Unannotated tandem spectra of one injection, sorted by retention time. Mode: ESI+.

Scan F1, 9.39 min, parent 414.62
259.39 = 344 | 273.42 = 241 | 287.41 = 390 | 301.44 = 260 | 305.44 = 371 | 319.47 = 541 | 333.46 = 303 | 337.50 = 382 | 347.49 = 584 | 351.49 = 233 | 351.53 = 255 | 365.49 = 244 | 365.52 = 999 | 379.55 = 632 | 397.54 = 230 | 397.58 = 563 | 414.69 = 667

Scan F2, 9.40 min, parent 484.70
95.18 = 458 | 279.51 = 502 | 357.52 = 380 | 375.52 = 434 | 389.55 = 495 | 403.54 = 425 | 403.57 = 367 | 407.57 = 484 | 417.57 = 588 | 417.60 = 914 | 431.63 = 450 | 435.60 = 999 | 435.63 = 641 | 449.63 = 574 | 449.66 = 998 | 467.65 = 718 | 467.69 = 656 | 484.63 = 550

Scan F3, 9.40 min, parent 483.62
93.16 = 108 | 121.22 = 142 | 133.23 = 124 | 139.25 = 106 | 147.26 = 105 | 289.50 = 114 | 389.55 = 130 | 407.57 = 107 | 417.57 = 135 | 417.60 = 103 | 435.60 = 255 | 435.63 = 102 | 448.65 = 110 | 449.63 = 181 | 449.66 = 157 | 467.65 = 225 | 467.69 = 108 | 483.62 = 999

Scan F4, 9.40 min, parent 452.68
313.45 = 299 | 317.45 = 334 | 341.51 = 330 | 345.48 = 416 | 359.51 = 469 | 359.54 = 446 | 363.50 = 344 | 377.53 = 407 | 387.53 = 381 | 387.56 = 601 | 391.56 = 380 | 405.56 = 999 | 405.59 = 668 | 419.59 = 651 | 419.62 = 860 | 437.61 = 745 | 437.65 = 719 | 438.65 = 145

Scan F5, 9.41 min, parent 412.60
257.37 = 337 | 289.43 = 304 | 303.42 = 495 | 317.45 = 542 | 317.49 = 329 | 335.48 = 515 | 345.48 = 400 | 345.51 = 439 | 349.51 = 309 | 363.50 = 999 | 363.54 = 499 | 377.53 = 481 | 377.57 = 462 | 381.53 = 299 | 395.56 = 810 | 395.60 = 392

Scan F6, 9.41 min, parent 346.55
61.07 = 130 | 110.17 = 282 | 128.20 = 177 | 158.22 = 276 | 159.21 = 77 | 176.25 = 999 | 194.28 = 737 | 219.36 = 68 | 233.38 = 59 | 237.38 = 91 | 251.41 = 190 | 261.41 = 510 | 279.44 = 177 | 293.47 = 347 | 298.50 = 415 | 311.49 = 60 | 328.52 = 218 | 346.55 = 714

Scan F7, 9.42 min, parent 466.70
329.46 = 321 | 353.53 = 333 | 357.52 = 397 | 371.52 = 407 | 371.55 = 470 | 389.55 = 385 | 389.58 = 295 | 399.58 = 537 | 413.61 = 416 | 417.57 = 645 | 417.60 = 773 | 431.60 = 407 | 431.63 = 993 | 435.60 = 324 | 449.63 = 601 | 449.66 = 999 | 466.67 = 325 | 466.71 = 306

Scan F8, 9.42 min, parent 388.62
163.24 = 346 | 195.29 = 192 | 247.38 = 188 | 261.37 = 221 | 271.40 = 175 | 279.40 = 227 | 289.43 = 999 | 290.43 = 170 | 293.43 = 272 | 303.46 = 372 | 307.42 = 165 | 311.46 = 221 | 321.45 = 217 | 321.49 = 596 | 335.52 = 192 | 339.48 = 460

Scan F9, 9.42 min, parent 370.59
169.25 = 562 | 173.55 = 401 | 181.30 = 999 | 219.32 = 410 | 233.35 = 525 | 261.37 = 650 | 275.40 = 435 | 279.40 = 597 | 293.43 = 737 | 303.46 = 427 | 321.45 = 882 | 321.49 = 467 | 335.48 = 489 | 335.52 = 839 | 353.51 = 665 | 353.55 = 844

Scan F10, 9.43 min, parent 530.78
173.54 = 999 | 361.49 = 416 | 421.57 = 510 | 431.60 = 474 | 435.63 = 446 | 449.59 = 699 | 449.63 = 489 | 453.63 = 491 | 463.62 = 567 | 463.66 = 724 | 481.65 = 853 | 481.69 = 629 | 482.65 = 493 | 495.68 = 601 | 495.72 = 501 | 496.72 = 453 | 499.69 = 430 | 513.71 = 551

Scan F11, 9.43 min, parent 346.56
61.07 = 109 | 110.17 = 285 | 128.20 = 196 | 135.25 = 68 | 158.22 = 283 | 159.21 = 53 | 176.25 = 999 | 177.25 = 70 | 194.28 = 749 | 237.38 = 66 | 251.41 = 197 | 261.41 = 429 | 279.44 = 173 | 293.47 = 340 | 298.50 = 368 | 299.50 = 64 | 328.52 = 200 | 346.55 = 608

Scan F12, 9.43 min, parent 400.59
83.13 = 401 | 113.17 = 695 | 159.22 = 971 | 247.38 = 461 | 255.38 = 538 | 275.40 = 608 | 293.43 = 414 | 303.42 = 442 | 307.46 = 846 | 317.49 = 508 | 321.45 = 496 | 325.45 = 400 | 335.48 = 714 | 353.47 = 446 | 353.51 = 999 | 367.54 = 491

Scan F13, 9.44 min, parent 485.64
95.18 = 255 | 345.48 = 205 | 359.51 = 356 | 377.53 = 233 | 387.53 = 274 | 391.56 = 395 | 405.56 = 354 | 409.59 = 245 | 419.59 = 448 | 436.60 = 273 | 437.58 = 433 | 437.61 = 667 | 450.63 = 208 | 451.64 = 537 | 468.66 = 261 | 469.67 = 473 | 485.64 = 999 | 485.70 = 298

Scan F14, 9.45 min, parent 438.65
283.41 = 297 | 301.44 = 275 | 311.44 = 304 | 315.47 = 265 | 329.46 = 447 | 343.49 = 521 | 347.49 = 254 | 361.52 = 476 | 371.52 = 427 | 375.55 = 296 | 389.55 = 734 | 403.58 = 593 | 403.61 = 423 | 421.60 = 999 | 421.64 = 335 | 438.65 = 394 | 438.68 = 126

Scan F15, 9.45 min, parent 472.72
285.39 = 315 | 303.42 = 315 | 345.48 = 461 | 363.50 = 492 | 373.50 = 327 | 377.53 = 573 | 391.53 = 445 | 395.56 = 379 | 405.56 = 579 | 405.59 = 579 | 423.58 = 999 | 423.62 = 453 | 424.59 = 366 | 437.62 = 592 | 437.65 = 518 | 455.64 = 397 | 455.68 = 189 | 456.65 = 318

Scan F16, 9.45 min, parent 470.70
173.54 = 311 | 303.42 = 332 | 317.45 = 368 | 345.48 = 404 | 363.50 = 403 | 373.50 = 286 | 377.53 = 502 | 391.53 = 394 | 395.56 = 401 | 405.56 = 668 | 405.59 = 587 | 409.59 = 279 | 423.58 = 999 | 423.62 = 551 | 437.61 = 571 | 437.65 = 527 | 455.64 = 535 | 455.68 = 329

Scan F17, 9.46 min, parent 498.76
343.49 = 295 | 371.52 = 442 | 389.55 = 427 | 403.57 = 575 | 417.57 = 324 | 421.60 = 363 | 431.60 = 499 | 431.63 = 406 | 449.59 = 333 | 449.63 = 999 | 449.66 = 345 | 450.63 = 415 | 463.62 = 292 | 463.66 = 743 | 463.69 = 433 | 464.66 = 363 | 481.68 = 517 | 482.69 = 367

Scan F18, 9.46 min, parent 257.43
81.15 = 159 | 95.18 = 182 | 105.17 = 145 | 119.20 = 200 | 123.20 = 204 | 133.23 = 183 | 147.26 = 555 | 157.26 = 190 | 165.29 = 165 | 175.29 = 395 | 175.32 = 239 | 193.31 = 542 | 193.35 = 179 | 203.34 = 146 | 221.37 = 999 | 239.40 = 449

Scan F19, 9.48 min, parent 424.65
287.41 = 358 | 315.44 = 426 | 329.46 = 499 | 329.50 = 416 | 347.49 = 567 | 347.53 = 366 | 357.49 = 360 | 357.52 = 475 | 361.52 = 353 | 375.52 = 880 | 375.55 = 626 | 389.55 = 579 | 389.58 = 691 | 407.57 = 999 | 407.61 = 767 | 424.62 = 342 | 424.71 = 258

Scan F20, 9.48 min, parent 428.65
273.42 = 363 | 283.41 = 353 | 301.44 = 504 | 315.47 = 533 | 319.43 = 418 | 319.47 = 450 | 333.50 = 710 | 347.49 = 392 | 351.49 = 476 | 351.53 = 402 | 361.52 = 799 | 379.51 = 842 | 379.55 = 999 | 393.58 = 805 | 411.57 = 440 | 411.61 = 698 | 428.76 = 477

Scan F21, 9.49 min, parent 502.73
167.24 = 423 | 173.54 = 731 | 361.49 = 426 | 375.52 = 625 | 375.55 = 534 | 393.54 = 439 | 403.57 = 423 | 407.57 = 424 | 421.57 = 447 | 421.60 = 525 | 435.60 = 587 | 435.63 = 999 | 453.63 = 812 | 453.66 = 606 | 454.63 = 481 | 467.66 = 480 | 467.69 = 674 | 485.69 = 470

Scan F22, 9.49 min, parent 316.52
81.15 = 241 | 107.19 = 86 | 119.20 = 111 | 123.20 = 104 | 139.21 = 98 | 151.23 = 101 | 161.29 = 111 | 185.32 = 184 | 187.33 = 120 | 203.34 = 400 | 205.36 = 89 | 221.37 = 999 | 231.37 = 202 | 249.40 = 376 | 267.42 = 495 | 299.48 = 189

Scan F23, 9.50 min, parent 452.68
297.44 = 276 | 315.47 = 278 | 325.47 = 314 | 343.49 = 470 | 357.52 = 555 | 361.52 = 293 | 375.55 = 450 | 385.55 = 529 | 389.58 = 387 | 403.54 = 324 | 403.58 = 828 | 417.60 = 825 | 417.64 = 316 | 421.60 = 300 | 435.60 = 324 | 435.63 = 999 | 435.67 = 205 | 452.68 = 388

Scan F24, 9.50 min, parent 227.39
67.12 = 289 | 69.10 = 92 | 81.15 = 447 | 91.14 = 301 | 93.16 = 366 | 95.18 = 307 | 97.16 = 328 | 107.19 = 411 | 120.09 = 140 | 121.22 = 356 | 131.22 = 335 | 133.23 = 920 | 149.28 = 329 | 167.27 = 505 | 173.30 = 693 | 191.33 = 428 | 195.29 = 316 | 209.36 = 999

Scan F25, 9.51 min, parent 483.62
81.15 = 90 | 89.13 = 211 | 93.16 = 181 | 95.18 = 91 | 119.20 = 104 | 121.22 = 81 | 133.23 = 117 | 141.21 = 125 | 147.26 = 111 | 289.50 = 172 | 290.51 = 87 | 389.55 = 69 | 417.57 = 71 | 435.60 = 148 | 449.63 = 102 | 449.66 = 90 | 467.65 = 85 | 483.62 = 999

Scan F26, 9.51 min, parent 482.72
81.15 = 451 | 89.13 = 970 | 93.16 = 740 | 95.18 = 373 | 105.17 = 365 | 119.20 = 529 | 133.23 = 543 | 141.21 = 569 | 147.26 = 500 | 275.47 = 376 | 289.50 = 999 | 337.55 = 379 | 387.56 = 377 | 415.59 = 408 | 433.62 = 604 | 447.64 = 545 | 447.68 = 326 | 465.67 = 537

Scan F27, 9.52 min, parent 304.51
67.12 = 124 | 81.15 = 230 | 95.18 = 249 | 107.19 = 102 | 131.22 = 118 | 149.28 = 150 | 173.30 = 999 | 175.32 = 123 | 191.33 = 985 | 193.35 = 111 | 209.36 = 352 | 219.36 = 147 | 223.39 = 761 | 237.38 = 233 | 255.41 = 100 | 269.44 = 264

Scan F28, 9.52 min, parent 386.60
217.30 = 408 | 231.33 = 411 | 249.36 = 482 | 259.35 = 423 | 277.38 = 590 | 277.42 = 372 | 291.41 = 501 | 305.40 = 423 | 309.44 = 667 | 309.48 = 350 | 319.47 = 478 | 337.46 = 999 | 337.50 = 554 | 351.53 = 416 | 369.52 = 471 | 369.56 = 389

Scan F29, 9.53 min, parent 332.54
111.15 = 478 | 123.20 = 147 | 135.21 = 57 | 153.24 = 46 | 159.27 = 50 | 187.30 = 117 | 195.33 = 61 | 205.33 = 234 | 215.32 = 169 | 223.35 = 235 | 233.35 = 316 | 251.38 = 999 | 252.38 = 116 | 265.41 = 44 | 283.43 = 101 | 332.65 = 168

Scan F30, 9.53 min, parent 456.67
287.41 = 286 | 301.44 = 352 | 329.46 = 383 | 343.49 = 275 | 347.49 = 483 | 361.52 = 530 | 365.52 = 304 | 375.52 = 392 | 379.55 = 425 | 389.55 = 679 | 389.58 = 390 | 393.58 = 358 | 407.57 = 999 | 421.60 = 776 | 421.64 = 387 | 439.63 = 763 | 439.67 = 182 | 456.67 = 169

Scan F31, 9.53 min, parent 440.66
287.41 = 310 | 315.44 = 355 | 333.46 = 421 | 347.49 = 428 | 347.53 = 327 | 361.49 = 347 | 365.52 = 477 | 375.52 = 522 | 375.55 = 379 | 379.55 = 616 | 393.54 = 999 | 393.58 = 530 | 407.57 = 600 | 407.61 = 605 | 425.60 = 768 | 425.64 = 377

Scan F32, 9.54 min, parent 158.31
57.13 = 207 | 102.19 = 328 | 158.31 = 999

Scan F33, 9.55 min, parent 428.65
173.54 = 411 | 261.37 = 288 | 289.39 = 303 | 293.43 = 295 | 303.42 = 373 | 321.45 = 447 | 335.48 = 517 | 349.47 = 468 | 349.51 = 299 | 353.51 = 411 | 363.50 = 458 | 363.54 = 311 | 367.54 = 324 | 381.53 = 999 | 395.56 = 541 | 413.59 = 440

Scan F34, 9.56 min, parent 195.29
55.07 = 814 | 67.12 = 267 | 69.14 = 178 | 79.13 = 352 | 83.13 = 496 | 85.11 = 58 | 93.16 = 485 | 95.18 = 168 | 97.16 = 407 | 107.19 = 384 | 111.15 = 576 | 121.22 = 538 | 131.22 = 300 | 139.25 = 719 | 149.24 = 516 | 167.27 = 999 | 177.27 = 220 | 195.29 = 573

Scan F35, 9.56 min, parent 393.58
95.18 = 325 | 255.39 = 445 | 259.39 = 328 | 315.47 = 538 | 333.50 = 385 | 343.49 = 391 | 345.51 = 515 | 359.50 = 355 | 359.54 = 519 | 361.52 = 487 | 375.55 = 373 | 377.53 = 646 | 377.57 = 975 | 393.54 = 507 | 393.58 = 876 | 393.61 = 999

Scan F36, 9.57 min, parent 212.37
55.07 = 83 | 55.11 = 373 | 57.13 = 195 | 67.12 = 247 | 69.14 = 562 | 81.15 = 443 | 83.17 = 605 | 93.16 = 399 | 95.18 = 179 | 97.16 = 191 | 107.19 = 293 | 149.28 = 659 | 166.32 = 839 | 167.31 = 212 | 184.35 = 234 | 194.35 = 329 | 212.37 = 999

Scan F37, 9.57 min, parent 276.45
107.19 = 66 | 111.15 = 46 | 121.22 = 128 | 131.22 = 66 | 139.25 = 137 | 149.24 = 205 | 167.27 = 999 | 177.27 = 86 | 181.30 = 74 | 195.30 = 449 | 213.32 = 354 | 227.35 = 452

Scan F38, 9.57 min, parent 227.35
55.07 = 121 | 79.13 = 73 | 83.13 = 83 | 93.16 = 113 | 95.18 = 62 | 97.16 = 96 | 107.19 = 88 | 111.15 = 102 | 121.22 = 220 | 131.22 = 68 | 139.25 = 301 | 149.24 = 192 | 167.27 = 999 | 177.27 = 68 | 195.29 = 148 | 213.32 = 82

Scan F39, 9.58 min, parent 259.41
55.07 = 44 | 93.16 = 56 | 95.18 = 49 | 97.16 = 47 | 107.19 = 107 | 111.15 = 65 | 121.22 = 187 | 131.22 = 92 | 139.25 = 198 | 149.24 = 235 | 167.27 = 999 | 177.27 = 71 | 181.30 = 51 | 195.30 = 320 | 213.32 = 188 | 227.35 = 61

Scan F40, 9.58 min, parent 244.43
57.13 = 73 | 67.12 = 62 | 69.14 = 115 | 81.15 = 88 | 83.17 = 132 | 93.16 = 98 | 95.18 = 53 | 97.16 = 56 | 107.19 = 81 | 149.28 = 307 | 159.27 = 57 | 166.32 = 185 | 167.31 = 149 | 184.35 = 57 | 212.37 = 999 | 244.51 = 171

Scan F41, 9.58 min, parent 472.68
303.42 = 319 | 317.45 = 304 | 345.47 = 393 | 363.50 = 486 | 373.50 = 277 | 377.53 = 401 | 391.53 = 443 | 391.56 = 377 | 395.56 = 371 | 405.56 = 497 | 405.59 = 558 | 423.58 = 999 | 423.62 = 529 | 424.59 = 316 | 437.61 = 492 | 437.65 = 533 | 455.64 = 397 | 455.68 = 268

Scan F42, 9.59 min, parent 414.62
241.36 = 239 | 245.36 = 291 | 259.39 = 336 | 287.41 = 526 | 305.44 = 433 | 315.44 = 234 | 319.47 = 527 | 333.46 = 380 | 337.50 = 447 | 347.49 = 666 | 351.53 = 279 | 365.48 = 270 | 365.52 = 999 | 379.55 = 624 | 397.54 = 286 | 397.58 = 548

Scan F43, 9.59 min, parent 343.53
83.17 = 283 | 89.15 = 62 | 99.08 = 534 | 101.20 = 212 | 125.12 = 184 | 143.15 = 533 | 169.19 = 45 | 173.54 = 72 | 187.22 = 69 | 199.27 = 212 | 243.34 = 999 | 244.34 = 65 | 275.44 = 42 | 299.46 = 51 | 343.53 = 264

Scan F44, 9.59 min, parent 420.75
73.10 = 52 | 262.51 = 131 | 270.55 = 160 | 288.58 = 999 | 289.58 = 139 | 311.44 = 42 | 329.46 = 42 | 343.49 = 52 | 346.54 = 47 | 371.52 = 58 | 388.64 = 98 | 389.55 = 76 | 403.58 = 71 | 403.61 = 59 | 420.62 = 40 | 420.75 = 936

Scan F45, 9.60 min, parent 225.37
57.09 = 739 | 81.15 = 308 | 93.16 = 276 | 95.18 = 353 | 100.21 = 343 | 105.17 = 283 | 118.10 = 380 | 119.20 = 276 | 133.23 = 328 | 147.26 = 596 | 151.26 = 647 | 162.13 = 168 | 165.29 = 470 | 184.35 = 333 | 193.31 = 430 | 207.34 = 338 | 225.37 = 992 | 225.42 = 999

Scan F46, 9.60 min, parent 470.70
173.54 = 374 | 343.49 = 501 | 357.52 = 343 | 361.49 = 385 | 361.52 = 496 | 375.55 = 582 | 379.55 = 333 | 385.55 = 373 | 389.55 = 476 | 393.55 = 360 | 393.58 = 462 | 403.58 = 837 | 421.57 = 683 | 421.60 = 999 | 435.63 = 841 | 435.67 = 575 | 453.63 = 375 | 453.66 = 921

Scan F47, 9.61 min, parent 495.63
85.15 = 139 | 89.13 = 141 | 93.16 = 159 | 145.25 = 170 | 173.54 = 155 | 401.56 = 140 | 401.59 = 139 | 419.59 = 144 | 429.62 = 139 | 447.61 = 302 | 447.65 = 173 | 461.64 = 215 | 461.68 = 213 | 479.67 = 244 | 479.70 = 229 | 495.63 = 999 | 495.68 = 215 | 495.71 = 205

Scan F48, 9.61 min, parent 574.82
107.19 = 464 | 109.17 = 483 | 143.21 = 452 | 149.24 = 468 | 155.22 = 432 | 173.54 = 508 | 193.28 = 506 | 195.29 = 451 | 219.32 = 437 | 479.67 = 474 | 493.66 = 548 | 507.69 = 439 | 525.72 = 672 | 539.75 = 639 | 557.79 = 736 | 557.83 = 635 | 574.80 = 880 | 574.94 = 999

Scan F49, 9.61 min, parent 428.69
181.30 = 999 | 195.30 = 272 | 301.44 = 323 | 301.48 = 278 | 315.47 = 325 | 319.51 = 261 | 329.47 = 264 | 329.50 = 331 | 333.50 = 349 | 347.53 = 412 | 361.52 = 545 | 361.56 = 422 | 379.55 = 554 | 379.59 = 405 | 393.58 = 413 | 411.61 = 426

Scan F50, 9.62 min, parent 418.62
109.17 = 94 | 111.15 = 179 | 113.17 = 142 | 129.18 = 167 | 201.31 = 311 | 288.58 = 999 | 291.41 = 128 | 309.44 = 118 | 337.46 = 145 | 351.49 = 98 | 369.52 = 173 | 387.53 = 104 | 387.56 = 115 | 401.59 = 136 | 401.62 = 142 | 418.60 = 174 | 418.77 = 553

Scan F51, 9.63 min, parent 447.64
147.20 = 141 | 147.23 = 120 | 247.34 = 113 | 288.58 = 395 | 309.45 = 158 | 337.48 = 128 | 339.48 = 117 | 369.53 = 150 | 387.56 = 181 | 413.60 = 179 | 415.59 = 149 | 429.62 = 161 | 429.65 = 148 | 431.60 = 179 | 431.63 = 208 | 447.61 = 999 | 447.64 = 761 | 447.68 = 286

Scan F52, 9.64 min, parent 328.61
69.14 = 57 | 109.21 = 82 | 142.30 = 879 | 143.30 = 61 | 153.24 = 44 | 154.28 = 266 | 186.33 = 999 | 187.34 = 66 | 328.61 = 108

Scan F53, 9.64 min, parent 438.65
323.46 = 549 | 337.49 = 173 | 345.51 = 149 | 361.51 = 238 | 365.51 = 999 | 366.52 = 183 | 373.53 = 182 | 391.53 = 122 | 391.56 = 261 | 397.57 = 488 | 405.59 = 228 | 407.57 = 195 | 421.59 = 180 | 422.61 = 114 | 423.58 = 136 | 423.62 = 233

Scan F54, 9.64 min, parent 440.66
285.43 = 305 | 313.45 = 326 | 331.48 = 317 | 345.51 = 557 | 359.50 = 298 | 363.54 = 329 | 366.52 = 405 | 373.53 = 571 | 377.57 = 284 | 387.56 = 269 | 391.53 = 304 | 391.56 = 999 | 405.59 = 807 | 423.58 = 372 | 423.62 = 972 | 440.63 = 332 | 440.66 = 282 | 440.75 = 195

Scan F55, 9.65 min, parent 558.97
115.19 = 103 | 117.21 = 999 | 173.54 = 138 | 175.31 = 558 | 176.31 = 96 | 233.41 = 260 | 291.50 = 111 | 431.60 = 66 | 449.62 = 66 | 477.65 = 77 | 491.68 = 106 | 509.67 = 65 | 509.71 = 130 | 523.74 = 153 | 541.93 = 344 | 542.94 = 244 | 558.93 = 62 | 558.98 = 188

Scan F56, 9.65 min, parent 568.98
170.29 = 77 | 173.54 = 89 | 308.53 = 32 | 326.56 = 56 | 427.60 = 29 | 459.62 = 28 | 501.71 = 42 | 515.74 = 32 | 519.70 = 47 | 519.74 = 51 | 532.93 = 87 | 533.73 = 31 | 533.77 = 46 | 533.93 = 28 | 550.96 = 201 | 551.76 = 39 | 551.96 = 108 | 568.99 = 999

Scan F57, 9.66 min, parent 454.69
327.48 = 370 | 341.51 = 409 | 345.48 = 419 | 345.51 = 466 | 359.51 = 462 | 359.54 = 559 | 373.53 = 421 | 377.53 = 476 | 387.53 = 397 | 387.56 = 772 | 391.56 = 382 | 405.56 = 789 | 405.59 = 793 | 419.59 = 402 | 419.62 = 999 | 437.61 = 654 | 437.65 = 810 | 438.65 = 215

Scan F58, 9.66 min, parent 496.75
387.53 = 460 | 401.56 = 519 | 405.59 = 322 | 415.59 = 347 | 419.59 = 464 | 429.62 = 819 | 433.65 = 279 | 443.68 = 217 | 447.64 = 812 | 448.61 = 378 | 461.67 = 999 | 462.68 = 361 | 479.70 = 819 | 480.71 = 329 | 496.64 = 460 | 496.75 = 235

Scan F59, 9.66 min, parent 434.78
75.12 = 102 | 270.55 = 50 | 288.58 = 999 | 289.58 = 132 | 434.78 = 671

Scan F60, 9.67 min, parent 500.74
173.54 = 398 | 359.50 = 408 | 373.53 = 539 | 387.56 = 335 | 401.56 = 468 | 405.56 = 352 | 405.59 = 500 | 419.55 = 415 | 419.59 = 501 | 433.62 = 963 | 434.62 = 327 | 451.61 = 626 | 451.64 = 999 | 452.65 = 485 | 465.64 = 377 | 465.67 = 706 | 466.68 = 399 | 483.71 = 373

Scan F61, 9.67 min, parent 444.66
275.40 = 274 | 285.39 = 292 | 289.43 = 306 | 317.45 = 427 | 331.48 = 258 | 335.48 = 335 | 345.48 = 284 | 349.51 = 501 | 353.51 = 280 | 363.50 = 340 | 367.54 = 382 | 377.53 = 599 | 395.53 = 302 | 395.56 = 999 | 409.59 = 505 | 427.62 = 382

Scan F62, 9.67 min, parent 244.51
57.13 = 234 | 62.12 = 221 | 69.14 = 13 | 71.16 = 133 | 85.19 = 60 | 107.19 = 15 | 125.22 = 12 | 149.28 = 15 | 173.54 = 36 | 185.28 = 16 | 194.32 = 15 | 203.31 = 13 | 204.34 = 13 | 209.36 = 31 | 212.37 = 37 | 244.51 = 999

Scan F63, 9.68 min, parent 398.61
271.40 = 373 | 275.40 = 452 | 289.39 = 401 | 289.43 = 435 | 303.42 = 396 | 303.46 = 529 | 307.46 = 376 | 321.45 = 404 | 321.49 = 532 | 331.48 = 676 | 335.48 = 363 | 349.47 = 834 | 349.51 = 999 | 363.54 = 913 | 381.53 = 528 | 381.57 = 784

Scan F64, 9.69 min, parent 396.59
245.36 = 410 | 277.42 = 326 | 287.41 = 331 | 287.45 = 427 | 301.44 = 421 | 305.44 = 352 | 319.47 = 554 | 329.46 = 387 | 329.50 = 647 | 347.49 = 557 | 361.52 = 413 | 361.56 = 999 | 365.52 = 327 | 379.55 = 690 | 379.59 = 390 | 396.60 = 319

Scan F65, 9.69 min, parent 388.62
95.14 = 70 | 149.24 = 66 | 219.32 = 84 | 247.38 = 245 | 261.37 = 69 | 261.41 = 112 | 279.40 = 109 | 281.42 = 113 | 289.43 = 999 | 290.43 = 165 | 293.43 = 79 | 307.42 = 77 | 307.46 = 116 | 321.49 = 370 | 329.50 = 63 | 339.48 = 168

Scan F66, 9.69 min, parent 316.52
81.15 = 69 | 101.12 = 42 | 107.19 = 55 | 137.20 = 123 | 149.28 = 176 | 161.29 = 83 | 185.32 = 78 | 203.34 = 225 | 213.34 = 82 | 221.37 = 380 | 231.37 = 385 | 249.40 = 773 | 250.40 = 62 | 267.42 = 999 | 268.43 = 98 | 299.48 = 81 | 316.54 = 58

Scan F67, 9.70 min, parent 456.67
173.55 = 440 | 317.45 = 390 | 331.48 = 592 | 345.51 = 474 | 349.47 = 405 | 363.50 = 375 | 363.54 = 532 | 367.54 = 369 | 377.53 = 566 | 381.53 = 366 | 391.56 = 894 | 409.56 = 967 | 409.59 = 999 | 422.55 = 498 | 423.62 = 965 | 423.66 = 272 | 441.65 = 455

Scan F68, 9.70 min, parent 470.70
331.45 = 286 | 345.48 = 423 | 349.47 = 341 | 363.50 = 402 | 373.50 = 295 | 377.53 = 327 | 391.53 = 391 | 391.56 = 312 | 395.56 = 321 | 405.56 = 596 | 405.59 = 626 | 423.58 = 999 | 423.62 = 539 | 424.59 = 320 | 437.61 = 486 | 437.65 = 540 | 455.64 = 479 | 455.68 = 242

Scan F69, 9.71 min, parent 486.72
173.54 = 323 | 313.45 = 268 | 345.47 = 254 | 359.50 = 319 | 377.53 = 355 | 391.56 = 492 | 405.56 = 448 | 419.59 = 775 | 419.62 = 482 | 437.58 = 306 | 437.61 = 999 | 437.65 = 336 | 438.62 = 356 | 451.64 = 567 | 451.68 = 403 | 452.65 = 281 | 469.67 = 485 | 486.64 = 717

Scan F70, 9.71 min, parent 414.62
245.36 = 264 | 259.39 = 294 | 273.38 = 258 | 287.41 = 425 | 301.44 = 231 | 305.44 = 422 | 315.44 = 196 | 319.47 = 522 | 333.46 = 295 | 337.50 = 316 | 347.49 = 509 | 351.53 = 251 | 365.48 = 201 | 365.52 = 999 | 379.55 = 431 | 397.58 = 514

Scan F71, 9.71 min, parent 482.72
369.54 = 367 | 373.53 = 459 | 383.53 = 313 | 387.56 = 623 | 401.56 = 398 | 405.56 = 321 | 405.59 = 347 | 415.59 = 567 | 415.62 = 433 | 419.62 = 323 | 433.58 = 440 | 433.62 = 943 | 433.65 = 325 | 447.64 = 922 | 447.68 = 600 | 465.67 = 999 | 465.71 = 418 | 466.68 = 353

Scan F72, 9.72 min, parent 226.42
55.11 = 54 | 57.09 = 54 | 61.10 = 127 | 83.17 = 71 | 84.17 = 53 | 100.21 = 189 | 101.22 = 150 | 118.10 = 39 | 141.14 = 31 | 143.26 = 62 | 144.26 = 61 | 148.27 = 216 | 173.54 = 59 | 176.29 = 65 | 194.32 = 168 | 198.35 = 105 | 226.38 = 180 | 226.42 = 999

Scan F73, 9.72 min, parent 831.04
103.14 = 270 | 113.14 = 999 | 114.14 = 80 | 131.16 = 56 | 163.22 = 44 | 173.54 = 132 | 173.55 = 131 | 243.29 = 419 | 244.30 = 60 | 293.38 = 44 | 359.42 = 57 | 391.48 = 58 | 521.63 = 44

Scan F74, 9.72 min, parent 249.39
55.07 = 96 | 59.11 = 510 | 85.04 = 122 | 93.16 = 219 | 119.20 = 210 | 133.23 = 190 | 143.23 = 161 | 147.23 = 173 | 161.26 = 201 | 175.29 = 184 | 189.28 = 468 | 189.31 = 320 | 203.34 = 276 | 217.30 = 205 | 221.37 = 197 | 231.37 = 374 | 249.40 = 999 | 249.49 = 230

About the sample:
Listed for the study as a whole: Synechococcus, environmental samples
Mass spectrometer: Orbitrap ID-X
Extract: PPL solid-phase extraction
Method: Orbitrap ID-X, positive mode, MS2
Study: DOM Interlab-LCMS 2021 - lab13
MassIVE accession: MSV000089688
